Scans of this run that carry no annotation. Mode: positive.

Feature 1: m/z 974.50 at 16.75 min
542.328  50;
543.317  15;
558.301  44;
582.295  27;
616.173  100;
617.182  24;
654.139  16;
915.450  19;
952.393  12;
954.397  17;
957.520  12;
957.966  15;
960.372  17;
960.535  13;
964.355  23;
964.413  13;
965.362  33;
966.377  17

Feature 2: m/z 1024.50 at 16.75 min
558.293  80;
559.306  23;
566.326  13;
567.333  14;
582.294  30;
583.293  11;
616.174  100;
617.184  43;
618.169  13;
654.128  23;
1004.389  13;
1006.342  13;
1006.585  11;
1008.477  26;
1009.490  17;
1013.179  10;
1015.935  18;
1022.392  11

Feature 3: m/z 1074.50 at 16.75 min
520.280  18;
558.291  40;
559.300  21;
582.291  24;
616.166  100;
617.172  38;
618.178  25;
639.161  22;
1051.334  22;
1051.480  19;
1052.513  17;
1061.426  18;
1063.424  22;
1064.461  17;
1065.319  16;
1068.432  23;
1069.445  17;
1071.298  26

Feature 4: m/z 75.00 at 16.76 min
53.002  11;
53.035  5;
55.052  4;
59.048  100;
60.049  5;
60.079  5;
61.034  9;
63.025  6;
65.036  4;
69.043  25;
70.063  6;
72.079  4

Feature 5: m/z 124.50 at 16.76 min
55.055  6;
58.065  57;
59.050  27;
59.073  22;
65.039  23;
70.067  8;
72.081  7;
73.066  10;
77.039  9;
79.051  9;
91.057  12;
93.057  6;
114.094  11;
118.087  100;
119.093  7;
121.030  16;
121.076  6;
122.097  10

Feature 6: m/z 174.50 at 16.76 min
93.066  16;
103.049  24;
107.051  15;
121.030  19;
123.085  22;
128.063  16;
135.046  46;
138.049  15;
149.023  55;
152.143  25;
157.098  23;
158.092  16;
158.154  100;
162.113  20;
163.037  19;
163.120  15;
164.123  20;
171.152  17

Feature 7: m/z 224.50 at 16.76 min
77.038  19;
91.053  29;
93.069  26;
119.046  26;
121.065  17;
149.022  100;
159.065  25;
165.052  40;
177.053  29;
193.192  18;
203.060  17;
205.157  75;
206.160  16;
211.202  16;
217.103  21;
219.173  22;
220.179  39;
222.112  29

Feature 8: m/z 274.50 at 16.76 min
57.068  4;
149.022  100;
150.025  12;
158.188  4;
201.046  3;
205.083  7;
252.264  6;
253.265  3;
256.297  11;
264.266  3;
270.313  52;
271.314  11

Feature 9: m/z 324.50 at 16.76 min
112.896  8;
149.060  26;
252.271  13;
263.205  9;
264.273  10;
269.213  8;
275.201  16;
282.279  100;
283.282  33;
293.211  9;
300.301  11;
304.300  20;
307.242  12;
312.328  17;
314.340  15;
318.283  7;
320.297  14;
322.279  12

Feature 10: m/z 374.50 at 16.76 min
59.049  8;
85.029  10;
119.049  31;
149.024  22;
173.154  12;
206.155  16;
237.112  29;
338.217  13;
351.199  9;
357.181  10;
357.280  61;
358.286  19;
365.179  10;
365.288  34;
366.295  18;
367.209  15;
369.217  9;
372.312  100

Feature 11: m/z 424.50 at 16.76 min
215.182  3;
247.169  4;
321.261  5;
339.269  10;
357.281  100;
358.285  42;
359.285  5;
375.291  13;
376.295  5;
389.272  3;
403.249  9;
408.288  3;
410.327  21;
411.325  7;
415.153  6;
415.285  9;
416.315  25;
417.317  7

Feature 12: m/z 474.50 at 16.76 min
104.106  28;
135.116  65;
177.127  25;
184.073  100;
195.139  85;
217.120  27;
255.159  27;
337.269  34;
341.017  44;
431.278  23;
445.125  40;
449.286  53;
453.172  31;
464.295  50;
465.322  27;
466.319  39;
471.270  72;
472.275  39

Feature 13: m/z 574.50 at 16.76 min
162.958  8;
184.074  14;
409.311  10;
464.282  8;
499.223  25;
500.230  6;
523.220  16;
555.190  13;
558.298  100;
559.302  38;
560.296  11;
561.308  12;
562.323  5;
566.327  14;
567.335  6;
568.339  21;
569.333  12;
570.347  5

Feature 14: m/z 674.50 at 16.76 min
610.144  13;
611.149  4;
614.183  7;
615.185  5;
616.177  100;
617.182  44;
618.180  9;
638.155  9;
639.159  4;
652.139  4;
654.132  33;
655.137  15;
672.147  9

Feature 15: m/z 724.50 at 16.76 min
610.142  13;
611.138  25;
612.145  10;
616.171  44;
617.175  28;
654.136  32;
655.128  100;
656.130  41;
657.129  10;
673.141  24;
674.139  10;
701.138  62;
702.133  38;
703.138  12;
708.410  14;
710.080  12;
715.367  11;
717.343  9

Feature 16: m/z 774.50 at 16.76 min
184.073  43;
357.273  7;
616.173  30;
617.191  11;
737.455  10;
754.429  5;
755.331  5;
756.188  6;
758.223  17;
758.569  100;
759.226  15;
759.566  57;
760.226  11;
760.573  28;
761.217  7;
761.584  12;
762.233  5;
762.563  9

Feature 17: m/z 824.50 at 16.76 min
431.254  38;
558.299  26;
582.291  17;
616.169  100;
617.178  53;
752.045  17;
766.022  17;
806.556  43;
807.418  27;
807.607  17;
808.572  41;
810.589  32;
811.584  20;
816.571  17;
817.506  17;
820.545  21;
821.602  21;
822.556  23

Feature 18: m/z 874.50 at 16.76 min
542.328  18;
558.290  31;
559.306  10;
582.296  19;
616.178  100;
617.175  42;
654.126  9;
766.014  14;
850.580  13;
851.540  14;
852.473  10;
853.518  15;
858.578  11;
862.219  18;
863.446  12;
870.314  10;
870.485  9;
872.541  10

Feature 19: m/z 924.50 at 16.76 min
542.318  9;
558.300  23;
582.291  8;
614.185  12;
616.179  100;
617.183  39;
618.184  11;
654.131  13;
901.415  7;
906.268  7;
906.836  8;
908.280  11;
908.479  7;
912.362  7;
914.179  10;
915.455  16;
916.479  11;
922.363  6

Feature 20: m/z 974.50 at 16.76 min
542.322  40;
543.314  23;
558.289  53;
559.301  22;
582.299  34;
616.172  100;
617.172  35;
654.127  34;
655.127  19;
952.327  54;
953.411  35;
958.498  20;
959.461  19;
964.327  90;
965.337  49;
965.436  20;
966.350  28;
972.145  27

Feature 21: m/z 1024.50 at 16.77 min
416.208  14;
558.291  53;
559.298  17;
566.325  10;
582.303  26;
614.191  10;
616.178  100;
617.183  40;
618.194  9;
654.133  22;
655.135  11;
1003.374  15;
1008.147  9;
1008.462  12;
1011.319  10;
1011.459  11;
1018.739  11;
1020.233  9

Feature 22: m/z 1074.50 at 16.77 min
558.290  38;
582.286  22;
616.172  100;
617.177  52;
618.190  19;
1050.478  15;
1052.381  36;
1052.461  22;
1053.512  17;
1057.571  24;
1061.414  15;
1062.421  17;
1064.455  19;
1065.504  15;
1065.674  17;
1068.409  23;
1068.591  19;
1070.442  21

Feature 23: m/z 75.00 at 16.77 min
50.014  4;
51.023  4;
53.001  9;
57.061  5;
59.048  100;
60.048  11;
60.082  5;
61.027  9;
69.043  21;
70.068  3;
72.044  6;
72.079  7

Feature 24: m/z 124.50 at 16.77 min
55.054  8;
58.066  67;
59.050  27;
59.072  18;
65.039  19;
70.065  10;
73.066  11;
77.040  10;
91.054  11;
94.073  11;
103.054  6;
106.066  6;
108.081  8;
114.093  14;
118.087  100;
120.082  15;
121.031  15;
122.094  16

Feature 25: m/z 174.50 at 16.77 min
65.038  20;
105.072  21;
107.049  28;
107.085  22;
112.898  24;
115.052  27;
121.030  24;
128.059  23;
132.078  21;
133.064  25;
135.042  70;
135.109  30;
145.086  30;
149.023  89;
158.156  100;
162.112  43;
170.101  21;
172.110  22

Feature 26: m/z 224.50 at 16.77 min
77.039  21;
91.053  28;
93.069  26;
95.086  16;
117.070  20;
119.049  22;
119.084  16;
129.071  17;
149.023  100;
159.064  22;
165.057  25;
177.058  16;
177.125  16;
205.159  77;
206.165  20;
217.108  21;
219.174  24;
220.180  24

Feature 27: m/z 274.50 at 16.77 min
57.069  4;
121.026  4;
149.023  100;
150.027  12;
158.190  5;
201.045  4;
205.085  5;
252.269  6;
253.266  3;
256.299  10;
264.270  4;
270.317  50;
271.321  9

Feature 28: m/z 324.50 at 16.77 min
112.894  12;
113.060  13;
149.058  32;
252.268  13;
267.196  11;
275.201  16;
282.279  100;
283.280  33;
285.209  12;
293.215  13;
304.301  17;
307.203  15;
308.194  11;
312.324  21;
314.337  15;
318.295  13;
320.293  17;
322.262  11

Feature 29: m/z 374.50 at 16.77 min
59.050  18;
85.029  21;
119.049  41;
129.055  11;
149.024  41;
173.155  17;
206.153  15;
237.114  21;
321.255  12;
338.218  15;
351.212  16;
355.081  17;
357.281  81;
358.284  26;
365.291  33;
368.266  14;
371.311  12;
372.311  100

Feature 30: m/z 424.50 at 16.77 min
185.118  6;
215.178  4;
243.206  3;
247.170  4;
261.186  3;
321.257  5;
339.266  10;
341.282  4;
357.277  100;
358.280  31;
359.287  4;
375.288  12;
403.245  7;
410.323  14;
411.326  3;
415.285  7;
416.311  13;
417.324  3

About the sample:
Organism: Homo sapiens
MS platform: TripleTOF 5600+
Sample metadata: method: SWATH positive mode; material: serum; clinical group: NASH without carcinoma
Data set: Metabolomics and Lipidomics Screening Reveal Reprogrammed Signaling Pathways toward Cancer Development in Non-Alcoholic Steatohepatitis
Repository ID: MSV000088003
